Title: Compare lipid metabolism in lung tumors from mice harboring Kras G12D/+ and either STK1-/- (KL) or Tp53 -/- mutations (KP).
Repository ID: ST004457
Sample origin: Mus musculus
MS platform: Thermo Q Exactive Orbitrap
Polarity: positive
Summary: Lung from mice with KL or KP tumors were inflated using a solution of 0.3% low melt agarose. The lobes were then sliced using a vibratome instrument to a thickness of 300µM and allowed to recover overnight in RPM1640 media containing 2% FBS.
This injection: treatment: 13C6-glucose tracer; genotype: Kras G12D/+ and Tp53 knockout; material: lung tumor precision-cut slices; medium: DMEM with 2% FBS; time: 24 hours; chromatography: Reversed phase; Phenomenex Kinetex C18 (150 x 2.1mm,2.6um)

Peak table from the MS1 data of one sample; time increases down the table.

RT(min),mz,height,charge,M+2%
0.82,399.251,6.4e5,1,-
1.03,547.902,7.0e5,1,6
1.05,399.251,7.5e5,1,-
1.07,369.351,1.2e6,1,4
1.29,399.251,7.2e5,1,-
1.44,613.160,6.5e5,1,7
1.49,345.087,1.3e6,1,-
1.51,540.205,6.6e5,1,-
1.60,268.104,1.4e6,-,-
1.63,430.696,1.8e6,-,-
1.63,258.818,1.6e6,-,-
1.63,273.120,1.2e6,-,-
1.63,316.776,9.4e5,-,-
1.63,396.009,6.8e5,-,-
1.64,256.821,3.1e6,-,-
1.64,254.824,2.1e6,-,-
1.64,372.738,1.8e6,-,-
1.64,374.735,1.4e6,-,-
1.64,490.652,1.3e6,-,-
1.64,341.060,1.1e6,-,-
1.64,434.690,8.9e5,-,-
1.64,370.741,8.7e5,-,-
1.64,546.613,7.1e5,-,-
1.64,314.779,1.3e6,-,-
1.64,548.611,8.1e5,-,-
1.64,492.649,7.6e5,-,-
1.65,312.782,8.2e5,-,-
1.65,428.699,8.0e5,-,-
1.65,504.629,6.7e5,-,-
1.65,606.569,6.4e5,-,-
1.66,432.693,1.7e6,-,-
1.66,488.655,1.0e6,-,-
1.67,338.050,1.9e6,1,-
1.67,272.794,9.7e5,-,-
1.67,448.667,9.4e5,-,-
1.67,446.670,8.4e5,-,-
1.67,302.912,7.9e5,-,-
1.67,390.709,6.7e5,-,-
1.68,506.626,8.2e5,-,-
1.69,420.827,1.1e6,-,-
